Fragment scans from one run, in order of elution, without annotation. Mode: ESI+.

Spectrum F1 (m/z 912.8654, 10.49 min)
Ion m/z  Relative intensity
591.5333  69
601.5175  24
608.8588  63
609.8655  76
610.8751  53
611.8799  38
613.5177  39
625.5189  36
894.8600  100
895.7774  46

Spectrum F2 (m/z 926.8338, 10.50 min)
Ion m/z  Relative intensity
578.5222  21
579.5247  18
599.5008  16
601.5181  46
603.5331  34
604.5366  28
605.5397  30
627.5331  100
629.5488  73
909.7849  71

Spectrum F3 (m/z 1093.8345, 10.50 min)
Ion m/z  Relative intensity
116.9687  2
195.0357  20
237.0829  100
627.5416  2
853.7480  2
879.7350  2
998.7900  3
1028.8423  8
1058.8922  5
1093.8397  20

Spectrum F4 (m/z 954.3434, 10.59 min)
Ion m/z  Relative intensity
578.5264  21
603.5331  29
604.5348  49
653.5490  39
654.5493  100
655.5569  29
680.5673  33
936.8117  68
937.8124  26
954.3480  53

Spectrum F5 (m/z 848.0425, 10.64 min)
Ion m/z  Relative intensity
548.4722  54
549.4872  100
550.4874  76
563.5396  25
573.4858  31
574.4893  57
575.4927  95
575.5250  56
576.5275  34
577.5225  34

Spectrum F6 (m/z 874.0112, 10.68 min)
Ion m/z  Relative intensity
574.5930  100
575.5043  34
576.5019  96
576.5305  34
577.5299  30
600.5045  56
601.5168  30
602.5104  45
856.7360  38
856.7852  46

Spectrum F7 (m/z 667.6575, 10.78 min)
Ion m/z  Relative intensity
135.1170  2
147.1172  3
161.1330  4
175.1481  2
243.2115  3
369.3522  79
370.3557  100

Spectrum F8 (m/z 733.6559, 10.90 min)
Ion m/z  Relative intensity
59.0630  22
184.0713  2
184.0868  1
185.0819  1
195.0403  1
369.3507  2
673.5864  1
733.6566  100

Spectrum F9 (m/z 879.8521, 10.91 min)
Ion m/z  Relative intensity
577.5192  51
578.5224  87
579.5342  54
580.5374  89
605.5503  52
606.5537  100
862.7933  4
877.0001  3

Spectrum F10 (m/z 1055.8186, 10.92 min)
Ion m/z  Relative intensity
116.9685  3
195.0365  71
757.6058  1
909.7825  13
1055.8146  100

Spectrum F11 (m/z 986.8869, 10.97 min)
Ion m/z  Relative intensity
59.0622  20
100.1134  100
369.3632  25
688.6118  15
689.6251  19
926.8105  18
969.8354  32

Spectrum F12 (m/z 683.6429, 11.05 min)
Ion m/z  Relative intensity
59.0624  51
195.0376  3
237.0840  2
341.0172  3
355.0682  3
369.3554  2
579.5419  3
666.4550  2
666.4916  4
683.6457  100

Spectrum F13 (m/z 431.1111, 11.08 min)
Ion m/z  Relative intensity
116.9678  15
134.9780  3
195.0359  68
237.0835  100
431.1118  10

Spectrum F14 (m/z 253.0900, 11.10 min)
Ion m/z  Relative intensity
59.0621  43
88.9369  3
116.9676  70
134.9787  6
152.9862  3
195.0353  100
253.0889  12

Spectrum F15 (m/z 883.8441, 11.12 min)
Ion m/z  Relative intensity
579.5315  10
580.5344  20
581.5394  32
582.5446  24
607.5533  2
607.5732  2
608.5666  9
609.5759  20
610.5786  14
883.8416  100

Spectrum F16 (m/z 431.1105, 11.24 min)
Ion m/z  Relative intensity
116.9679  15
134.9785  4
195.0358  73
237.0833  100
431.1134  9

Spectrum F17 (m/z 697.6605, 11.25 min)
Ion m/z  Relative intensity
59.0618  30
369.3616  5
397.3808  50
398.3546  3
398.3836  76
451.8909  2
487.9368  4
582.5441  22
680.4181  9
697.6667  100

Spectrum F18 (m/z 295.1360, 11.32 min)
Ion m/z  Relative intensity
116.9674  51
134.9781  6
152.9883  2
195.0359  97
237.0832  100
295.1373  4

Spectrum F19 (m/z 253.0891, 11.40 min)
Ion m/z  Relative intensity
59.0628  43
88.9377  2
114.9522  2
116.9683  70
134.9793  6
152.9891  2
195.0366  100
253.0897  14

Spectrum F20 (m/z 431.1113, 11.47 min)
Ion m/z  Relative intensity
116.9682  14
134.9789  4
195.0363  66
237.0832  100
431.1119  11

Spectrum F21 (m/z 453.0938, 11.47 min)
Ion m/z  Relative intensity
217.0180  29
259.0655  100
453.0967  31

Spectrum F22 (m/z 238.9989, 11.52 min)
Ion m/z  Relative intensity
59.0509  5
105.0338  19
116.9683  33
117.9715  13
163.0752  35
180.9775  5
195.0346  3
196.0397  11
197.0412  31
238.9998  100

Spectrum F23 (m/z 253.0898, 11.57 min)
Ion m/z  Relative intensity
59.0627  45
88.9368  2
114.9520  3
116.9681  67
134.9782  6
152.9892  2
195.0364  100
253.0899  11

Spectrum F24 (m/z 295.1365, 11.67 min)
Ion m/z  Relative intensity
116.9681  50
134.9783  6
152.9889  2
195.0362  93
237.0832  100
295.1367  4

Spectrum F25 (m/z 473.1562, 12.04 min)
Ion m/z  Relative intensity
116.9678  14
134.9784  3
152.9879  2
195.0356  79
237.0830  100
279.0949  12
413.2674  3
473.1581  20

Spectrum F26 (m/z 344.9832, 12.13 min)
Ion m/z  Relative intensity
59.0617  15
104.9931  28
180.9788  5
181.0151  17
199.0249  8
240.9676  6
262.9827  100
328.0834  57
328.2072  7
344.9852  87

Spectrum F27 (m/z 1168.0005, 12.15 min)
Ion m/z  Relative intensity
429.3728  100
430.3846  2
445.3672  34
503.4182  4
1167.9990  82

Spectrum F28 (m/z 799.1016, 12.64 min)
Ion m/z  Relative intensity
217.0177  56
393.0340  3
411.0471  100
587.0635  4
605.0760  32
799.1052  19

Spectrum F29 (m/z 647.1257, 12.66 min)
Ion m/z  Relative intensity
217.0179  44
217.1044  2
259.0654  83
411.0504  18
420.8897  2
452.9669  3
453.0934  100
542.9282  3
586.9644  4
647.1187  12

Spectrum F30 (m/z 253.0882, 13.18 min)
Ion m/z  Relative intensity
59.0627  43
88.9373  2
114.9520  3
116.9682  68
134.9783  6
152.9890  3
195.0365  100
253.0899  12

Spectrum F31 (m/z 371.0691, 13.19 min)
Ion m/z  Relative intensity
59.0630  28
116.9678  45
134.9777  6
195.0358  100
232.9833  4
268.9499  13
293.0033  5
311.0000  12
329.0068  24
353.0479  6

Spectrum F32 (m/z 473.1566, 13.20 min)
Ion m/z  Relative intensity
116.9685  14
134.9778  2
195.0355  73
217.0181  2
237.0828  100
279.0942  10
413.2655  2
473.1563  18

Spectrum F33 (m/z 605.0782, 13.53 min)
Ion m/z  Relative intensity
217.0171  100
411.0464  85
605.0757  11

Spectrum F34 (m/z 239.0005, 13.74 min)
Ion m/z  Relative intensity
59.0514  4
105.0338  16
116.9680  33
117.9721  11
152.8880  3
163.0758  28
180.9771  7
196.0398  11
197.0417  28
239.0004  100

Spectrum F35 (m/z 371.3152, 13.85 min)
Ion m/z  Relative intensity
59.0622  35
116.9672  46
129.0541  5
195.0353  100
268.2620  7
268.9529  11
310.9966  17
329.0067  24
353.0433  8
371.3194  7

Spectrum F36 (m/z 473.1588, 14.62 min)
Ion m/z  Relative intensity
116.9674  15
134.9783  3
195.0359  82
237.0827  100
279.0933  13
390.9698  2
473.1584  21

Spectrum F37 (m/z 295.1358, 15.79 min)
Ion m/z  Relative intensity
116.9683  54
134.9788  7
152.9892  2
195.0365  97
237.0837  100
295.1377  4

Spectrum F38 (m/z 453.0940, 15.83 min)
Ion m/z  Relative intensity
217.0179  32
259.0651  100
453.0929  29

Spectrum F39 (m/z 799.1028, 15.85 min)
Ion m/z  Relative intensity
217.0176  59
393.0379  3
411.0458  100
587.0634  4
605.0753  31
799.1053  18

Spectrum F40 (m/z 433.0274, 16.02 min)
Ion m/z  Relative intensity
186.9953  7
195.0351  13
217.0191  11
238.9995  100
239.0885  12
263.0534  7
268.9984  9
345.0608  8
347.9583  8
433.0291  39

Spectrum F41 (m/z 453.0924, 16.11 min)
Ion m/z  Relative intensity
217.0173  30
259.0646  100
453.0926  32

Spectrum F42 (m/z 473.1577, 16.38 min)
Ion m/z  Relative intensity
116.9684  16
134.9791  4
195.0354  84
237.0829  100
279.0910  9
390.9753  4
412.9673  4
413.2650  3
473.1555  18

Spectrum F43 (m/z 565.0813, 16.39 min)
Ion m/z  Relative intensity
116.9676  3
195.0354  24
268.9503  3
310.9987  5
329.0081  13
353.0404  3
371.0540  100
565.0811  9

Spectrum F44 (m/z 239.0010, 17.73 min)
Ion m/z  Relative intensity
80.9490  4
105.0338  9
116.9684  22
117.9721  9
152.8897  4
163.0752  18
180.9777  18
196.0385  8
197.0407  20
238.9998  100

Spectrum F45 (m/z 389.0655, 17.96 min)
Ion m/z  Relative intensity
116.9680  27
134.9785  4
195.0362  100
371.0547  19
389.0653  6

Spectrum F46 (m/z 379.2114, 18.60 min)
Ion m/z  Relative intensity
149.0236  10
172.9440  10
214.9540  100
232.9657  10
256.9641  25
257.0011  12
258.9628  41
275.0116  8
276.9688  9
318.9962  12

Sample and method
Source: Homo sapiens
Sample: material: fasted plasma; method: positive mode QTOF; clinical group: healthy control
Dataset: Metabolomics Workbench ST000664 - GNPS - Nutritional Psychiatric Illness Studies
